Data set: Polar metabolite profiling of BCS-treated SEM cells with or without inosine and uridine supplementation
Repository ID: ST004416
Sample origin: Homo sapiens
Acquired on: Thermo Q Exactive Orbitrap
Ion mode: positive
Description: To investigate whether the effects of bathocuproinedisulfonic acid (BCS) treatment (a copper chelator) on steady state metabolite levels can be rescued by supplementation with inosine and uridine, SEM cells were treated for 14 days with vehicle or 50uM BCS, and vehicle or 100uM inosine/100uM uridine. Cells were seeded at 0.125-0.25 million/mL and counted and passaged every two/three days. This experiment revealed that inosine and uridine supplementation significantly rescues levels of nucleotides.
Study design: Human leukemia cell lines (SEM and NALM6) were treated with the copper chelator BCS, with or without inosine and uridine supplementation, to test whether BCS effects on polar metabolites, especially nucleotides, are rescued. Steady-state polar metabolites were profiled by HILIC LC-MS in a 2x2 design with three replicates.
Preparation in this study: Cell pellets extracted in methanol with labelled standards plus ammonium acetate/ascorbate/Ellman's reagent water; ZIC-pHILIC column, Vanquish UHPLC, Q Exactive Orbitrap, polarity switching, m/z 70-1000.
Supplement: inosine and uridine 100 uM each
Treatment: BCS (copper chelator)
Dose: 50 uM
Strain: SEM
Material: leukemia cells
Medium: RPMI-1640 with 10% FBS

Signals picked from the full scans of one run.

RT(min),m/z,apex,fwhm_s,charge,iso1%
0.63,140.082,7.0e4,28,-,-
0.63,147.117,4.3e4,7,-,-
0.65,243.206,5.4e4,12,-,-
0.65,311.313,5.4e4,11,-,-
0.67,263.081,1.8e5,40,-,-
0.67,377.325,3.9e4,12,-,-
0.69,172.097,5.4e4,10,-,-
0.69,137.071,4.4e4,12,-,-
0.71,445.977,8.0e4,89,-,-
0.71,619.525,6.9e4,85,-,-
0.71,133.079,6.1e4,90,-,-
0.71,227.175,5.3e4,32,-,-
0.71,240.152,5.0e4,23,-,-
0.71,382.876,4.3e4,12,-,-
0.71,154.086,4.3e4,16,-,-
0.71,191.053,4.1e4,14,-,-
0.73,338.320,6.3e4,7,-,-
0.73,71.085,5.0e4,13,-,-
0.73,227.200,5.0e4,35,-,-
0.73,223.096,4.9e4,11,-,-
0.73,165.127,4.3e4,11,-,-
0.73,304.899,4.2e4,22,-,-
0.75,139.075,6.2e4,66,-,-
0.75,215.183,5.0e4,30,-,-
0.77,254.120,5.2e4,32,-,-
0.77,294.206,4.8e4,17,-,-
0.79,298.127,4.3e4,11,-,-
0.81,329.153,5.5e4,13,-,-
0.81,179.107,4.0e4,12,-,-
0.83,156.102,8.1e4,98,-,-
0.83,326.253,5.4e4,29,-,-
0.83,81.070,5.3e4,48,-,-
0.83,416.264,4.4e4,17,-,-
0.85,71.939,8.3e5,5,-,-
0.85,258.206,7.2e4,61,-,-
0.85,251.000,5.5e4,72,-,-
0.85,214.144,4.8e4,10,-,-
0.85,89.060,4.6e4,28,-,-
0.85,294.227,4.1e4,7,-,-
0.87,173.201,6.5e4,82,-,-
0.87,400.887,3.9e4,7,-,-
0.89,90.091,5.5e4,31,-,-
0.89,464.373,4.9e4,26,-,-
0.91,448.363,5.8e4,29,-,-
0.93,319.283,5.8e4,35,-,-
0.93,297.242,5.4e4,23,-,-
0.95,796.539,6.7e4,38,-,-
0.95,285.290,5.3e4,20,-,-
0.95,377.325,5.1e4,32,-,-
0.95,164.067,4.3e4,20,-,-
0.95,229.143,4.1e4,19,-,-
0.95,748.617,4.0e4,12,-,-
0.97,476.306,9.4e4,53,-,-
0.97,115.075,6.8e4,85,-,-
0.97,258.170,6.6e4,59,-,-
0.97,343.187,5.5e4,17,-,-
0.97,758.567,4.6e4,18,-,-
0.97,152.107,4.6e4,24,-,-
0.97,651.470,4.2e4,28,-,-
0.97,551.171,4.0e4,14,-,-
0.99,621.439,9.4e4,91,-,-
0.99,752.512,8.4e4,100,-,-
0.99,533.388,8.4e4,90,-,-
0.99,520.333,6.9e4,52,-,-
0.99,658.508,6.0e4,37,-,-
0.99,343.153,5.5e4,32,-,-
0.99,211.133,5.4e4,36,-,-
0.99,162.091,4.5e4,12,-,-
0.99,223.096,4.3e4,7,-,-
0.99,312.253,4.2e4,16,-,-
1.01,386.326,4.5e4,11,-,-
1.05,85.076,1.7e5,5,-,-
1.05,98.071,1.7e5,4,-,-
1.05,468.389,7.7e4,92,-,-
1.05,144.138,5.1e4,67,-,-
1.05,202.144,4.2e4,20,-,-
1.07,432.280,1.2e5,56,-,-
1.07,295.153,5.9e4,66,-,-
1.07,257.222,5.5e4,36,-,-
1.07,198.112,4.6e4,12,-,-
1.07,459.302,4.6e4,18,-,-
1.07,127.050,4.5e4,11,-,-
1.07,140.034,4.5e4,12,-,-
1.07,367.268,4.5e4,22,-,-
1.07,225.148,4.4e4,20,-,-
1.07,398.178,4.4e4,18,-,-
1.09,344.227,1.4e5,59,-,-
1.09,374.362,6.1e4,16,-,-
1.09,293.195,6.1e4,77,-,-
1.09,141.066,4.0e4,10,-,-
1.11,445.177,6.8e4,85,-,-
1.11,403.232,5.3e4,22,-,-
1.11,355.224,3.9e4,29,-,-
1.13,125.096,6.7e4,52,-,-
1.13,240.152,5.9e4,43,-,-
1.13,329.153,4.8e4,11,-,-
1.13,621.494,4.6e4,10,-,-
1.13,228.159,4.4e4,13,-,-
1.15,295.211,1.2e5,95,-,-
1.15,253.179,4.5e4,11,-,-
1.15,98.984,4.2e4,8,-,-
1.15,230.202,4.0e4,14,-,-
1.17,85.076,5.5e5,5,-,-
1.17,384.310,7.3e4,82,-,-
1.17,370.279,5.1e4,53,-,-
1.17,656.581,4.7e4,14,-,-
1.17,235.169,4.7e4,12,-,-
1.17,277.179,4.6e4,8,-,-
1.17,123.117,4.6e4,16,-,-
1.17,154.086,4.3e4,18,-,-
1.17,151.050,4.2e4,8,-,-
1.19,212.201,5.2e4,44,-,-
1.19,215.183,5.0e4,41,-,-
1.19,213.148,4.1e4,8,-,-
1.23,308.279,7.9e4,92,-,-
1.23,682.421,4.8e4,26,-,-
1.23,416.263,4.5e4,12,-,-
1.23,338.157,4.2e4,22,-,-
1.25,278.247,2.1e5,55,1,23
1.25,223.096,6.0e4,31,-,-
1.25,328.175,5.3e4,29,-,-
1.25,556.441,5.3e4,60,-,-
1.25,179.107,5.2e4,43,-,-
1.25,71.085,5.0e4,25,-,-
1.25,257.222,4.9e4,10,-,-
1.25,304.899,4.8e4,22,-,-
1.27,388.253,1.3e5,56,-,-
1.27,200.201,4.5e4,30,-,-
1.27,252.158,4.4e4,36,-,-
1.27,295.226,4.2e4,7,-,-
1.27,188.092,4.2e4,5,-,-
1.29,354.248,6.1e4,65,-,-
1.29,434.311,6.1e4,78,-,-
1.29,298.127,4.3e4,35,-,-
1.31,285.205,6.1e4,53,-,-
1.31,211.133,5.4e4,31,-,-
1.31,306.300,4.3e4,16,-,-
1.31,245.138,4.1e4,18,-,-
1.33,283.175,9.9e4,55,-,-
1.33,239.128,7.6e4,97,-,-
1.33,193.122,6.8e4,80,-,-
1.33,172.097,5.2e4,12,-,-
1.33,299.161,5.1e4,10,-,-
1.33,249.184,5.0e4,29,-,-
1.33,89.060,4.8e4,32,-,-
1.33,294.227,4.7e4,17,-,-
1.33,125.096,4.6e4,13,-,-
1.33,245.174,4.6e4,14,-,-
1.35,172.116,5.4e4,48,-,-
1.35,392.313,4.9e4,13,-,-
1.35,172.169,4.7e4,25,-,-
1.35,228.159,4.7e4,16,-,-
1.35,548.228,4.6e4,12,-,-
1.35,240.142,4.4e4,25,-,-
1.35,281.247,4.2e4,8,-,-
1.37,85.076,3.8e5,5,-,-
1.37,256.175,1.4e5,77,-,-
1.37,103.086,1.1e5,6,-,-
1.37,484.254,7.6e4,95,-,-
1.37,130.086,6.1e4,78,-,-
1.37,283.190,5.3e4,70,-,-
1.39,184.133,6.6e4,82,-,-
1.39,101.060,6.5e4,86,-,-
1.39,302.243,5.3e4,11,-,-
1.39,179.143,5.2e4,58,-,-
1.39,270.115,5.0e4,38,-,-
1.39,123.117,5.0e4,16,-,-
1.41,122.071,7.5e4,25,-,-
1.41,114.055,4.7e4,22,-,-
1.41,152.107,4.5e4,30,-,-
1.41,214.144,4.4e4,23,-,-
1.43,440.942,7.3e4,65,-,-
1.43,113.071,4.2e4,16,-,-
1.45,186.112,5.0e4,46,-,-
1.45,243.206,4.4e4,46,-,-
1.45,448.363,4.3e4,20,-,-
1.47,131.162,1.2e5,86,-,-
1.47,424.363,8.3e4,96,-,-
1.47,614.481,7.7e4,92,-,-
1.47,343.187,5.6e4,34,-,-
1.47,253.216,5.6e4,66,-,-
1.47,815.634,4.5e4,12,-,-
1.47,194.154,4.3e4,16,-,-
1.49,708.484,9.8e4,72,-,-
1.49,384.295,9.4e4,100,-,-
1.49,142.086,7.5e4,94,-,-
1.49,336.310,6.8e4,77,-,-
1.49,227.175,5.9e4,30,-,-
1.49,99.055,5.6e4,80,-,-
1.49,244.088,4.1e4,10,-,-
1.51,844.434,5.8e4,31,-,-
1.51,651.471,5.3e4,13,-,-
1.51,796.539,4.9e4,22,-,-
1.51,297.242,4.9e4,38,-,-
1.51,133.086,4.4e4,28,-,-
1.51,416.263,4.1e4,10,-,-
1.51,154.123,3.9e4,13,-,-
1.53,193.144,7.9e4,83,-,-
1.53,312.126,6.8e4,89,-,-
1.53,398.178,6.0e4,30,-,-
